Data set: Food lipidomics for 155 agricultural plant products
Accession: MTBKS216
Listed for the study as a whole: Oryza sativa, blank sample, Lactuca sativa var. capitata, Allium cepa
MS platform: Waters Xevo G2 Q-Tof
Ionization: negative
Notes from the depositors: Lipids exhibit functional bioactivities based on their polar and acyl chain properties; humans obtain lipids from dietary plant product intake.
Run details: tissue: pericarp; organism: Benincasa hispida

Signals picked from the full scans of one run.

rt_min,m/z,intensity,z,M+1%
0.44,195.811,2.1e2,-,-
0.44,134.038,1.7e2,-,-
0.45,189.862,5.0e2,-,-
0.45,134.869,4.5e2,-,-
0.45,318.726,2.8e2,-,-
0.45,303.938,2.4e2,-,-
0.46,257.823,3.0e2,-,-
0.46,144.882,2.4e2,-,-
0.46,170.884,2.1e2,-,-
0.46,199.806,2.8e2,-,-
0.46,143.867,2.4e2,-,-
0.46,223.841,2.3e2,-,-
0.46,324.710,3.2e2,-,-
0.46,187.867,3.1e2,-,-
0.46,164.837,2.2e2,-,-
0.48,145.050,4.6e2,-,-
0.48,137.011,3.4e2,-,-
0.48,121.040,3.0e2,-,-
0.48,256.956,2.7e2,-,-
0.48,109.042,6.0e2,-,-
0.48,148.051,3.5e2,-,-
0.48,211.134,2.3e2,-,-
0.49,125.873,2.8e2,-,-
0.49,168.884,1.9e2,-,-
0.51,320.720,3.8e2,-,-
0.51,253.142,2.5e2,-,-
0.51,214.881,2.1e2,-,-
0.51,124.053,2.0e2,-,-
0.52,123.056,1.7e2,-,-
0.52,255.822,5.3e2,-,-
0.52,257.819,4.6e2,-,-
0.52,179.841,1.7e2,-,-
0.53,341.054,3.3e2,-,-
0.53,137.012,2.1e2,-,-
0.53,303.940,3.0e2,-,-
0.53,239.068,2.5e2,-,-
0.53,106.041,2.0e2,-,-
0.54,162.839,5.5e2,-,-
0.54,100.936,4.6e2,-,-
0.54,125.874,1.7e2,-,-
0.55,107.026,4.2e2,-,-
0.55,178.977,3.6e2,-,-
0.55,142.883,2.5e2,-,-
0.55,148.054,2.2e2,-,-
0.55,206.975,3.7e2,-,-
0.55,132.871,2.2e2,-,-
0.55,158.980,2.0e2,-,-
0.56,255.825,3.6e2,-,-
0.56,160.842,3.5e2,-,-
0.56,341.051,2.3e2,-,-
0.57,322.717,2.5e2,-,-
0.59,339.915,3.8e2,-,-
0.59,210.950,3.4e2,-,-
0.59,299.868,2.0e2,-,-
0.59,178.979,3.3e2,-,-
0.59,160.845,2.9e2,-,-
0.60,132.866,2.3e2,-,-
0.60,162.841,4.8e2,-,-
0.60,106.042,1.9e2,-,-
0.61,320.723,2.3e2,-,-
0.61,303.938,2.2e2,-,-
0.61,178.983,2.9e2,-,-
0.61,121.045,2.0e2,-,-
0.62,187.861,4.3e2,-,-
0.62,189.860,2.4e2,-,-
0.62,297.874,2.2e2,-,-
0.63,288.754,2.4e2,-,-
0.63,141.876,2.0e2,-,-
0.63,255.820,6.6e2,-,-
0.64,303.940,2.1e2,-,-
0.64,320.718,5.2e2,-,-
0.64,144.882,3.0e2,-,-
0.64,205.838,1.7e2,-,-
0.65,222.835,2.4e2,-,-
0.65,305.937,2.3e2,-,-
0.65,160.840,2.1e2,-,-
0.65,301.868,1.7e2,-,-
0.66,322.716,3.5e2,-,-
0.66,259.817,2.4e2,-,-
0.66,180.838,6.2e2,-,-
0.66,257.825,4.2e2,-,-
0.66,261.894,3.4e2,-,-
0.66,341.918,3.1e2,-,-
0.67,162.839,3.2e2,-,-
0.67,125.875,2.6e2,-,-
0.68,107.025,3.2e2,-,-
0.68,134.032,3.1e2,-,-
0.68,141.867,2.3e2,-,-
0.69,210.953,4.6e2,-,-
0.70,222.830,1.7e2,-,-
0.71,214.878,3.5e2,-,-
0.71,259.821,2.3e2,-,-
0.72,178.977,4.3e2,-,-
0.72,255.828,3.7e2,-,-
0.72,324.714,2.5e2,-,-
0.72,341.053,2.0e2,-,-
0.72,121.042,3.3e2,-,-
0.72,341.915,2.1e2,-,-
0.73,123.054,2.5e2,-,-
0.73,205.838,1.9e2,-,-
